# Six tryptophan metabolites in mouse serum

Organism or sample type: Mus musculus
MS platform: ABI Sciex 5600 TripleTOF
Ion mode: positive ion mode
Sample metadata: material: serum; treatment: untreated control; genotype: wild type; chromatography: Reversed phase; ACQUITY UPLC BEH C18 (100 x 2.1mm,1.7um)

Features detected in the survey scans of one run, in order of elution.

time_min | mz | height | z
11.68 | 843.8171 | 6.0e2 | -
11.68 | 211.1705 | 5.9e2 | -
11.68 | 268.1894 | 5.6e2 | -
11.68 | 878.1539 | 3.1e2 | -
11.68 | 193.1587 | 3.1e2 | -
11.68 | 115.9635 | 1.4e2 | -
11.72 | 878.3239 | 6.2e2 | -
11.72 | 935.4103 | 3.4e2 | -
11.72 | 935.5545 | 3.1e2 | -
11.72 | 878.5251 | 2.5e2 | -
11.72 | 915.4429 | 2.2e2 | -
11.72 | 417.2453 | 2.0e2 | -
11.76 | 389.2191 | 1.3e3 | -
11.76 | 158.1542 | 1.1e3 | -
11.76 | 977.8427 | 3.1e2 | -
11.76 | 812.0322 | 2.6e2 | -
11.76 | 157.0836 | 2.0e2 | -
11.80 | 956.1569 | 3.2e2 | -
11.84 | 843.8431 | 3.6e2 | -
11.84 | 956.2885 | 2.4e2 | -
11.84 | 55.0082 | 2.2e2 | -
11.84 | 249.1482 | 1.4e2 | -
11.88 | 956.2184 | 4.1e2 | -
11.88 | 223.1698 | 2.5e2 | -
11.92 | 956.3860 | 3.4e2 | -
11.96 | 311.1839 | 4.8e2 | -
12.00 | 227.1653 | 1.7e3 | -
12.00 | 342.2649 | 1.6e3 | -
12.00 | 261.1476 | 9.0e2 | -
12.00 | 199.0949 | 6.4e2 | -
12.00 | 239.1645 | 5.9e2 | -
12.00 | 221.1541 | 4.8e2 | -
12.00 | 409.2791 | 4.1e2 | -
12.00 | 305.1753 | 3.9e2 | -
12.00 | 454.3079 | 3.6e2 | -
12.00 | 309.2283 | 3.4e2 | -
12.00 | 117.9345 | 3.0e2 | -
12.00 | 128.9515 | 2.9e2 | -
12.00 | 257.2484 | 2.5e2 | -
12.00 | 935.6173 | 2.3e2 | -
12.00 | 255.1207 | 2.3e2 | -
12.00 | 61.0394 | 2.1e2 | -
12.04 | 482.2957 | 4.4e2 | -
12.04 | 935.4975 | 3.9e2 | -
12.04 | 977.8758 | 3.3e2 | -
12.04 | 338.2164 | 2.7e2 | -
12.04 | 759.2912 | 2.1e2 | -
12.04 | 936.0491 | 2.0e2 | -
12.04 | 67.0215 | 2.0e2 | -
12.08 | 439.3229 | 6.1e2 | -
12.08 | 379.2841 | 5.2e2 | -
12.08 | 878.3001 | 4.3e2 | -
12.08 | 503.3375 | 3.4e2 | -
12.08 | 497.3230 | 2.4e2 | -
12.08 | 85.9405 | 1.7e2 | -
12.12 | 534.3200 | 1.8e3 | -
12.12 | 464.2858 | 1.5e3 | -
12.12 | 386.2937 | 1.2e3 | -
12.12 | 473.3266 | 5.6e2 | -
12.12 | 186.2222 | 5.4e2 | -
12.12 | 413.2665 | 4.0e2 | -
12.12 | 860.6051 | 3.2e2 | -
12.12 | 843.9850 | 3.0e2 | -
12.16 | 485.3285 | 1.8e3 | 1
12.16 | 467.3192 | 1.6e3 | -
12.16 | 525.3216 | 9.8e2 | -
12.16 | 522.2841 | 5.4e2 | -
12.16 | 896.5801 | 5.1e2 | -
12.16 | 505.3357 | 4.5e2 | -
12.16 | 915.6244 | 4.4e2 | -
12.16 | 357.2997 | 4.1e2 | -
12.16 | 826.5350 | 3.1e2 | -
12.16 | 82.9966 | 1.8e2 | -
12.20 | 600.4021 | 2.9e2 | -
12.20 | 275.1617 | 2.6e2 | -
12.24 | 304.1762 | 2.0e3 | -
12.24 | 332.2106 | 8.4e2 | -
12.24 | 287.1518 | 5.6e2 | -
12.24 | 335.2186 | 2.9e2 | -
12.28 | 331.2117 | 1.7e3 | -
12.28 | 396.2610 | 2.9e2 | -
12.28 | 55.0095 | 2.4e2 | -
12.32 | 392.2291 | 2.0e3 | 1
12.32 | 348.2032 | 1.2e3 | -
12.32 | 245.0789 | 8.1e2 | -
12.32 | 353.2313 | 2.2e2 | -
12.36 | 391.2858 | 1.7e3 | -
12.36 | 291.1577 | 1.4e3 | -
12.36 | 233.1537 | 9.9e2 | -
12.36 | 432.2798 | 9.7e2 | -
12.36 | 365.1937 | 4.0e2 | -
12.36 | 267.1603 | 3.2e2 | -
12.36 | 197.0788 | 2.8e2 | -
12.40 | 480.2825 | 2.1e3 | -
12.40 | 578.4205 | 1.4e3 | -
12.40 | 485.2367 | 1.3e3 | -
12.40 | 282.2224 | 6.0e2 | -
12.40 | 442.3418 | 3.9e2 | -
12.40 | 499.3177 | 3.5e2 | -
12.40 | 525.3660 | 3.0e2 | -
